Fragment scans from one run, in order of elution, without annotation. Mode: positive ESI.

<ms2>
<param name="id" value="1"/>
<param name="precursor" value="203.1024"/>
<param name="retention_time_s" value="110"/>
<MZ>79.9062 82.1092 83.0319 105.0701 107.0855 109.1014 119.0856 121.1011 133.1014 143.0857 144.9974 145.1015 147.0801 147.1170 157.1009 159.1167 161.0962 161.1323 174.9881 175.1116 185.0962 185.1326 188.9245 188.9849 189.0004</MZ>
<I>33 35 37 38 53 37 88 46 78 54 78 39 34 100 51 38 95 63 52 85 97 95 82 92 59</I>
</ms2>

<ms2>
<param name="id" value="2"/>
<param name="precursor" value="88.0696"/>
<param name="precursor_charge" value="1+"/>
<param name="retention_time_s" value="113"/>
<MZ>60.0748 70.0652 88.0698</MZ>
<I>36 8 100</I>
</ms2>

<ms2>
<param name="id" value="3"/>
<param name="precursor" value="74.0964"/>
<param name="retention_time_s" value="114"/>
<MZ>56.0497 74.0965</MZ>
<I>100 14</I>
</ms2>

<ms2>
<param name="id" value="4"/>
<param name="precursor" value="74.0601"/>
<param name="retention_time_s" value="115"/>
<MZ>56.0497 74.0601</MZ>
<I>100 15</I>
</ms2>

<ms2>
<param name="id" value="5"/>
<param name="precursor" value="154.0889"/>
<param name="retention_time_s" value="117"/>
<MZ>87.0633 88.0668 88.0696 89.0730 89.0757 90.0793 107.0866 108.0898 136.0847</MZ>
<I>7 18 24 78 14 53 20 74 100</I>
</ms2>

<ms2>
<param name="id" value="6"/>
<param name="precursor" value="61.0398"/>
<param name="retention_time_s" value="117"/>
<MZ>60.0748 61.0109 61.0399 61.0811</MZ>
<I>1 4 100 95</I>
</ms2>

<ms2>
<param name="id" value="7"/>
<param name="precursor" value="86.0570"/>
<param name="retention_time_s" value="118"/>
<MZ>58.0623 69.0336 86.0575 86.0599</MZ>
<I>19 6 38 100</I>
</ms2>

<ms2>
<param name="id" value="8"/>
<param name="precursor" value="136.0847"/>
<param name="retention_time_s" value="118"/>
<MZ>87.0634 88.0667 88.0696 89.0730 89.0758 90.0600 90.0792 136.0847</MZ>
<I>6 16 23 69 26 19 100 69</I>
</ms2>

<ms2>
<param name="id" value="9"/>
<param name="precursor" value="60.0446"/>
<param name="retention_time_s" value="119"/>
<MZ>60.0446 60.0749 60.0809</MZ>
<I>55 32 100</I>
</ms2>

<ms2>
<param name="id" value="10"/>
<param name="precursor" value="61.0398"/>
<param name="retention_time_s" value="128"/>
<MZ>61.0109 61.0286 61.0399 61.0650 61.0843</MZ>
<I>8 16 100 12 9</I>
</ms2>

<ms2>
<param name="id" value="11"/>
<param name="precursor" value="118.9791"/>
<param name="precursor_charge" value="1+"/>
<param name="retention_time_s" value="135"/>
<MZ>72.9372 90.9479 91.0544 104.9635</MZ>
<I>5 9 100 10</I>
</ms2>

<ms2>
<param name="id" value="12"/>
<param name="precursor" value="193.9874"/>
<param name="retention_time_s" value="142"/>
<MZ>56.0497 58.0654 89.0538 101.9353 109.1459 124.1121 135.0442 147.9697 148.1203 149.0602 152.1506 152.8810 165.9882 166.1231 176.0709 176.1073 176.1158</MZ>
<I>44 55 39 36 36 56 100 43 50 80 46 34 58 45 42 42 53</I>
</ms2>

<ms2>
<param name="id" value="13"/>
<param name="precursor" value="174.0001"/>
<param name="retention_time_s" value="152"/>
<MZ>116.9663 117.9663 130.9820 131.9535 131.9817 145.9971 157.9971 159.0134 159.9849 160.0137</MZ>
<I>18 6 10 9 9 8 5 16 16 100</I>
</ms2>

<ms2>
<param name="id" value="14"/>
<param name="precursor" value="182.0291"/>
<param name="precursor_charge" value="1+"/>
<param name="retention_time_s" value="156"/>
<MZ>114.0916 116.9664 130.9823 144.9978 150.0267 156.9976 159.0134 170.0294</MZ>
<I>5 5 5 9 7 4 100 6</I>
</ms2>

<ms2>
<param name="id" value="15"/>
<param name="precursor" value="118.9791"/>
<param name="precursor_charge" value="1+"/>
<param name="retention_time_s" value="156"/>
<MZ>87.1000 90.9479 91.0544 104.9635</MZ>
<I>7 8 100 11</I>
</ms2>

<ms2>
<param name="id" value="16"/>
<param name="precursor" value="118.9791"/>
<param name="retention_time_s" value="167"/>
<MZ>90.9479 91.0544 104.9635</MZ>
<I>7 100 9</I>
</ms2>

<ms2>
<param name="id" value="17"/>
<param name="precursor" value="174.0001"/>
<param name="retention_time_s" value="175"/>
<MZ>116.9663 117.9662 130.9820 131.9534 131.9816 132.0808 145.9971 157.9969 159.0134 159.9849 160.0138</MZ>
<I>14 6 8 7 7 5 8 4 15 11 100</I>
</ms2>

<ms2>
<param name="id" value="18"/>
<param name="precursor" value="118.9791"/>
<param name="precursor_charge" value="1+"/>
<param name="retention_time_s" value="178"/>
<MZ>90.9479 91.0544 104.9635</MZ>
<I>5 100 7</I>
</ms2>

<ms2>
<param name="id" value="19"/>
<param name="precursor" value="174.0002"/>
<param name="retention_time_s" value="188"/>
<MZ>116.9663 117.9663 130.9820 131.9535 131.9816 145.9970 157.9971 159.0134 159.9849 160.0139</MZ>
<I>17 5 9 8 7 7 5 15 14 100</I>
</ms2>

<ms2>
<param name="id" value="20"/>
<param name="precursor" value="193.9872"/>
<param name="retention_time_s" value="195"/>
<MZ>60.0128 73.8984 76.0277 135.0444 148.0757 149.0602 166.1227 176.1008</MZ>
<I>25 23 26 100 39 53 62 33</I>
</ms2>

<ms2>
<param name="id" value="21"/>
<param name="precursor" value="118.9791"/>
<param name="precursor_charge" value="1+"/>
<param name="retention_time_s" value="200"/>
<MZ>90.9478 91.0544 104.9635</MZ>
<I>9 100 12</I>
</ms2>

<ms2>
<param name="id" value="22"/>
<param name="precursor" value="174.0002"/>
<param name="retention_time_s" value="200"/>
<MZ>116.9663 117.9663 130.9820 131.9534 131.9817 132.0810 145.9970 157.9970 159.0134 159.9849 160.0138</MZ>
<I>17 6 10 9 8 5 7 5 16 14 100</I>
</ms2>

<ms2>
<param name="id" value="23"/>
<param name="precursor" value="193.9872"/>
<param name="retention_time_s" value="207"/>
<MZ>58.0653 81.9837 135.0444 138.1281 149.0601 162.0548 165.9879 166.1229 176.1514</MZ>
<I>73 41 100 48 83 47 52 62 51</I>
</ms2>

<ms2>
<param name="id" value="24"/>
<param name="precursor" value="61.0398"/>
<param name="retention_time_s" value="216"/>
<MZ>61.0109 61.0287 61.0399 61.0650 61.0844</MZ>
<I>12 26 100 22 15</I>
</ms2>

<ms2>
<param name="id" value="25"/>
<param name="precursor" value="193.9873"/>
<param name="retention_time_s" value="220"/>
<MZ>58.0654 72.9374 99.9270 147.9692 149.0599 149.9611 152.1070 160.8040</MZ>
<I>51 38 43 43 100 62 50 40</I>
</ms2>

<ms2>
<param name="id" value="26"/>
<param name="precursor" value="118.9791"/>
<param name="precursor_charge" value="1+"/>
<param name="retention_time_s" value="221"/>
<MZ>72.9373 90.9479 91.0544 104.9636</MZ>
<I>4 9 100 11</I>
</ms2>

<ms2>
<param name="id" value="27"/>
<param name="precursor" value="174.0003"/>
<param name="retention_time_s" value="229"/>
<MZ>116.9663 117.9662 130.9820 131.9534 131.9816 132.0809 145.9970 157.9969 159.0134 159.9849 160.0138</MZ>
<I>16 6 9 8 8 5 8 5 15 13 100</I>
</ms2>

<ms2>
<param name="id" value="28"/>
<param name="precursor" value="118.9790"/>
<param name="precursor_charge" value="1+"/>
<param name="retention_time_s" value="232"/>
<MZ>72.9373 90.9479 91.0544 104.9635</MZ>
<I>4 8 100 10</I>
</ms2>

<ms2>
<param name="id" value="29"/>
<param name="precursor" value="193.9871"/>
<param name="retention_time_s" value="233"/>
<MZ>58.0654 124.1122 135.0441 149.0599 152.1067 166.1230</MZ>
<I>52 40 100 43 35 52</I>
</ms2>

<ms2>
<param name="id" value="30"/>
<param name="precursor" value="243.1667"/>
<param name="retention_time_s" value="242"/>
<MZ>180.0630 197.0896</MZ>
<I>100 29</I>
</ms2>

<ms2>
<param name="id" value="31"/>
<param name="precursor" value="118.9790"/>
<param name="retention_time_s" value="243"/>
<MZ>90.9479 91.0544 104.9635</MZ>
<I>6 100 7</I>
</ms2>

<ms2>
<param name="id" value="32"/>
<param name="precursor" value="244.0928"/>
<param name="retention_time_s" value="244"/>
<MZ>180.0634 181.0660 197.0898 198.0933</MZ>
<I>20 100 4 28</I>
</ms2>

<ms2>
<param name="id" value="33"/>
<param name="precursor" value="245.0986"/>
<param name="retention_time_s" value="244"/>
<MZ>180.0632 181.0667 182.0686 197.0898 198.0934 199.0955 245.1001</MZ>
<I>90 26 100 25 6 24 21</I>
</ms2>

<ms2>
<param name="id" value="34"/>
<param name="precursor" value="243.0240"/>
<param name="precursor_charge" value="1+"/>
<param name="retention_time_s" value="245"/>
<MZ>180.0631 197.0898</MZ>
<I>100 29</I>
</ms2>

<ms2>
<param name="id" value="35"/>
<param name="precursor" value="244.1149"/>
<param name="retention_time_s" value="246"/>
<MZ>180.0634 181.0661 197.0898 198.0933</MZ>
<I>21 100 4 28</I>
</ms2>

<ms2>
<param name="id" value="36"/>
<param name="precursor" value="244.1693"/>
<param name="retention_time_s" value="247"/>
<MZ>180.0633 181.0661 197.0898 198.0933</MZ>
<I>21 100 5 28</I>
</ms2>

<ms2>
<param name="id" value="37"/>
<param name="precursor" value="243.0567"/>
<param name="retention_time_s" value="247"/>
<MZ>180.0631 197.0897</MZ>
<I>100 28</I>
</ms2>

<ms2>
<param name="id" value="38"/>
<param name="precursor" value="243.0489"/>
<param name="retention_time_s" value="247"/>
<MZ>180.0630 197.0897</MZ>
<I>100 29</I>
</ms2>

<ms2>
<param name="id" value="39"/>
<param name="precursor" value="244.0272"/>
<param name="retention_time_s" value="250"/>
<MZ>180.0634 181.0663 197.0899 198.0934</MZ>
<I>21 100 4 28</I>
</ms2>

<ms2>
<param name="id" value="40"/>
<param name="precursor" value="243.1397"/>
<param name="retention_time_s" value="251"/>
<MZ>180.0631 197.0898</MZ>
<I>100 30</I>
</ms2>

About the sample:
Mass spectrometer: Q Exactive HF
Method: LC-HRMS Q Exactive HF, positive mode
Setting: river, Luxembourg monitoring
Material: river surface water
Extract: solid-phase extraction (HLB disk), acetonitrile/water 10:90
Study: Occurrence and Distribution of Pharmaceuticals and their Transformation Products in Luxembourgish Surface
